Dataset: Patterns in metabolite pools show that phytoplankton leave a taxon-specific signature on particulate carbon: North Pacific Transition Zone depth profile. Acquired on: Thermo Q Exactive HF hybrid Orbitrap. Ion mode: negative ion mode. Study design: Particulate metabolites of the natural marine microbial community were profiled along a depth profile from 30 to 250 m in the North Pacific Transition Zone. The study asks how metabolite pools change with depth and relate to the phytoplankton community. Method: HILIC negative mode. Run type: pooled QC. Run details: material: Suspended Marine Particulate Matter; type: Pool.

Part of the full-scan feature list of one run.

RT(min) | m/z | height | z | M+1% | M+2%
2.89 | 250.037 | 1.4e5 | - | - | -
2.90 | 227.572 | 2.3e5 | - | - | -
2.90 | 100.039 | 1.1e5 | - | - | -
2.92 | 214.833 | 2.5e5 | - | - | -
2.92 | 125.035 | 1.8e5 | - | - | -
2.95 | 61.009 | 2.0e5 | - | - | -
2.95 | 76.969 | 1.3e5 | - | - | -
2.99 | 88.003 | 1.6e5 | - | - | -
3.01 | 61.009 | 1.7e5 | - | - | -
3.01 | 284.268 | 1.5e5 | - | - | -
3.01 | 338.910 | 1.4e5 | - | - | -
3.01 | 562.875 | 1.2e5 | - | - | -
3.04 | 60.957 | 3.2e5 | - | - | -
3.04 | 346.872 | 1.7e5 | - | - | -
3.04 | 238.109 | 1.5e5 | - | - | -
3.04 | 154.087 | 1.3e5 | - | - | -
3.04 | 193.066 | 7.9e4 | - | - | -
3.05 | 103.998 | 1.8e5 | - | - | -
3.07 | 96.959 | 3.7e5 | - | - | -
3.08 | 417.839 | 1.1e5 | - | - | -
3.08 | 207.865 | 9.7e4 | - | - | -
3.10 | 560.877 | 3.1e5 | - | - | -
3.13 | 89.023 | 1.7e5 | - | - | -
3.14 | 61.027 | 4.0e5 | - | - | -
3.14 | 143.034 | 1.7e5 | - | - | -
3.14 | 96.969 | 1.2e5 | - | - | -
3.16 | 104.042 | 1.3e5 | - | - | -
3.16 | 91.039 | 9.7e4 | - | - | -
3.19 | 428.838 | 3.2e5 | - | - | -
3.19 | 91.029 | 1.7e5 | - | - | -
3.19 | 209.046 | 1.5e5 | - | - | -
3.22 | 426.839 | 3.4e5 | - | - | -
3.22 | 212.835 | 2.1e5 | - | - | -
3.22 | 205.160 | 1.4e5 | - | - | -
3.23 | 138.019 | 1.8e5 | - | - | -
3.23 | 107.933 | 1.7e5 | - | - | -
3.25 | 105.935 | 3.8e5 | - | - | -
3.25 | 61.027 | 3.1e5 | - | - | -
3.25 | 125.899 | 2.3e5 | - | - | -
3.25 | 130.930 | 1.7e5 | - | - | -
